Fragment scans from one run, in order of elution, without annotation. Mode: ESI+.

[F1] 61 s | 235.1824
97.9708 444
127.9153 444
133.9682 483
136.9228 405
143.9992 411
147.1134 405
150.9154 424
152.9525 685
182.9191 424
182.9512 503
191.9396 516
196.0393 444
197.9331 450
198.9255 685
200.9268 999
208.9252 405
209.9541 405
226.0065 411

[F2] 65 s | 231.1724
98.9741 556
106.9679 565
107.0527 547
113.0036 539
116.9320 799
133.9797 565
134.9450 999
136.0935 678
143.9968 565
155.9243 573
158.9283 930
162.9883 591
168.9252 851
171.9242 599
182.9365 730
194.9104 947
200.9545 617
213.9205 625

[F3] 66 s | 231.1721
97.9708 358
101.9482 558
107.0544 333
115.9742 353
130.9721 421
132.1044 318
152.9572 495
154.9517 318
158.9283 367
158.9684 318
168.9622 304
177.9466 328
192.9639 637
194.9123 490
200.9521 309
208.9259 333
212.9233 999
217.0758 304

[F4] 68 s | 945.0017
107.9706 567
122.0573 508
322.2751 271
405.2602 313
631.2177 491
631.9729 440
670.4861 703
693.3682 550
717.7641 466
721.3890 593
754.2822 372
785.3689 296
815.0820 423
835.3028 406
849.9766 356
883.9626 330
932.5348 372
945.0046 999

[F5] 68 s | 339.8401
149.0095 617
194.9123 593
226.1236 755
226.9050 739
230.1030 666
244.9155 552
253.1532 593
261.1578 820
268.0820 601
294.9207 560
297.1673 926
299.9041 650
300.9136 999
305.8669 658
313.2099 812
314.2009 682
330.3966 593
331.2172 666

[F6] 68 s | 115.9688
110.9748 999
111.9735 435
114.0872 505

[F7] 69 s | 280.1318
91.0541 768
103.0558 561
114.0957 320
120.0820 866
131.0678 330
134.9422 300
149.0605 561
172.0764 615
175.0872 871
182.0605 999
183.9119 546
200.0718 959
203.9221 350
208.9288 655
239.9378 325
245.8882 325
252.9426 325
263.9034 364

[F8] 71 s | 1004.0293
786.9592 99
803.6281 132
810.2709 189
818.3467 144
832.0216 87
834.7564 89
848.6194 114
936.2579 62
943.3657 132
943.9946 999
944.1483 92
944.9720 244
944.9939 176
945.8797 62
946.0082 75
946.0511 75
947.7046 159
962.1941 99

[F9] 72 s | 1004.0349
107.9686 146
411.9665 120
721.8809 108
797.1981 134
805.7734 125
860.0616 120
868.5982 165
882.0406 71
925.6495 78
928.8069 52
940.8185 57
943.9927 999
945.0047 217
945.0658 120
946.0143 52
947.5331 54
947.6127 73
952.8089 97

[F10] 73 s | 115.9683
83.5296 109
97.9905 854
110.9817 999

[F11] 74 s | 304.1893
138.0594 284
159.1141 999
182.9808 258
204.8752 300
204.9123 267
212.9262 326
215.9688 284
216.9234 381
221.9232 267
227.8883 533
244.1530 275
245.8963 453
255.8912 406
260.9032 279
263.9072 563
267.9191 267
269.9262 284
282.8958 313

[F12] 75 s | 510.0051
105.0683 567
333.0499 456
337.3897 448
352.0884 480
352.8816 464
370.8794 791
371.8747 480
388.9096 999
391.1779 464
394.8471 488
395.9314 543
409.1638 567
419.8730 583
423.8667 448
437.3585 536
460.2891 543
464.8133 496
481.0167 503

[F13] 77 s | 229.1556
107.0626 335
115.0879 416
116.9313 464
128.9008 378
134.9388 356
143.9490 346
151.0401 335
155.9195 383
160.9418 410
182.9270 394
185.9569 335
191.9424 443
192.9621 410
200.9480 707
201.9445 427
202.9172 427
205.8963 373
212.9214 999

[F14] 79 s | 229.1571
97.9944 812
107.9314 484
116.9320 500
117.9378 632
147.9328 476
158.9860 453
164.9266 507
176.9816 726
182.9324 484
184.9378 460
191.9396 539
192.9397 476
193.9327 500
196.9068 554
200.9496 999
202.9541 585
204.0244 484
209.9512 460

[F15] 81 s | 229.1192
97.9925 865
116.0722 932
116.9307 848
134.9675 546
137.9198 596
146.9131 613
152.9563 630
155.9889 520
156.0337 579
176.9776 932
181.0985 537
192.0637 672
192.9556 571
200.9432 537
201.9460 630
202.9456 638
204.0642 999
209.9484 579

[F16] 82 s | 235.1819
97.9929 999
100.9919 563
120.0828 983
125.9578 753
136.1028 476
146.9510 468
156.1067 539
161.9204 452
165.0094 547
165.9669 460
167.9180 682
182.9212 500
183.9178 476
185.9406 587
196.9068 571
198.9179 880
200.9282 587
218.9400 943

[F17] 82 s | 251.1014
132.0013 307
133.0162 274
138.0133 332
146.9324 315
151.0425 282
154.9620 295
157.9338 299
173.9656 291
182.9370 540
191.9404 725
194.9790 295
195.9099 319
198.9240 397
200.9490 761
208.9403 279
210.9444 295
216.9273 282
234.9403 999

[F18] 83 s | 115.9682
110.9743 999

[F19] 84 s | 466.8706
182.0774 432
222.1130 439
251.1622 517
283.3479 496
292.9063 751
310.9155 468
318.9219 503
345.0436 475
347.1837 468
351.8046 496
356.0054 439
370.8880 999
371.8172 432
372.8873 800
378.8615 460
380.3427 460
386.8993 439
408.3551 539

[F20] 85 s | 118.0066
89.0380 533
101.9381 333
101.9542 999
111.9587 566
115.0522 533
115.9484 577
115.9999 544

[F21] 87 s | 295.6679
115.0352 476
115.0874 404
129.0636 443
140.9159 410
147.1123 900
162.9451 490
189.0499 522
208.9374 417
214.9153 999
220.9370 417
231.9330 715
244.0908 437
253.1184 655
261.9213 410
271.9179 417
272.9208 410
278.9099 556
281.1327 450

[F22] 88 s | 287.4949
128.0684 405
128.9867 398
141.1016 466
172.0468 391
174.0260 391
175.9399 547
198.1235 419
224.9904 446
226.1188 425
230.9318 999
237.1265 419
237.9363 419
244.9180 776
251.9387 452
261.0639 419
262.9272 412
271.9146 398
283.9043 419

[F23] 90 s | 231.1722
106.9659 700
115.9634 679
120.0385 752
122.9539 577
132.1019 721
133.9832 711
135.9055 762
136.9842 608
140.9191 773
142.9860 700
152.9589 679
164.9302 649
166.9349 649
179.9513 679
194.9080 999
195.9139 587
204.9094 608
212.9223 937

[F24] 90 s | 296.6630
120.0828 999
123.0775 388
129.1029 571
130.0876 462
147.0844 400
164.0674 445
166.0891 662
172.9696 468
173.1319 525
174.0896 411
214.9872 400
221.9232 382
235.9114 417
253.1162 422
269.9262 400
278.1594 497
278.9071 725
294.9198 405

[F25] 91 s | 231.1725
96.9295 419
116.0706 573
120.0886 433
122.9892 463
128.9732 470
147.9958 463
156.9374 470
158.9283 779
163.9603 433
168.9311 529
177.9360 551
182.9377 507
186.9406 441
194.9102 999
196.9371 492
201.9606 492
204.9123 521
212.9161 500

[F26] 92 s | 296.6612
109.1027 648
120.0812 999
129.0749 621
166.0849 828
170.0686 684
173.1293 666
179.0208 639
188.9049 657
207.9346 639
218.1180 666
239.1073 675
239.9359 666
254.8851 729
260.9224 747
265.1417 666
272.8803 630
278.9074 900
279.9478 621

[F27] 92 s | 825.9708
362.7246 358
461.1221 193
488.1665 262
516.8409 269
615.2544 344
618.7593 220
628.7699 207
659.3552 207
662.3020 289
680.7389 227
690.3006 214
694.9412 269
714.6855 186
745.7415 262
762.9045 358
768.7203 179
823.0218 310
825.9655 999

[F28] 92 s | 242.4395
98.0654 599
120.0821 539
134.9433 521
137.0098 547
152.9598 634
158.9258 530
160.9853 999
176.9789 530
185.9053 678
194.9457 565
200.9545 547
201.9665 573
203.9107 912
205.0604 721
213.9409 591
214.9581 886
239.0515 573
239.9364 634

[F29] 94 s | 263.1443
116.9697 594
126.9717 620
150.0609 603
152.9490 775
156.9648 629
176.9021 560
186.9188 698
197.9471 784
198.9306 999
200.9278 818
217.9446 672
218.9359 749
226.9110 568
230.9289 801
233.0771 637
236.9471 680
239.9328 586
242.9572 801

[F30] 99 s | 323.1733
103.0584 551
113.0705 999
120.0782 732
167.0892 586
200.1006 577
201.9007 612
211.0051 542
226.9710 517
227.9074 534
231.9270 560
243.1169 560
264.9013 534
267.9145 551
289.1055 525
290.9005 525
301.8757 525
312.9402 560
321.0615 542

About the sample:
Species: Homo sapiens
MS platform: maXis
Preparation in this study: Mucus samples analysed by UPLC-MS/MS on a maXis QTOF instrument.
Material: sinus mucus
Study: CF sinusitis samples
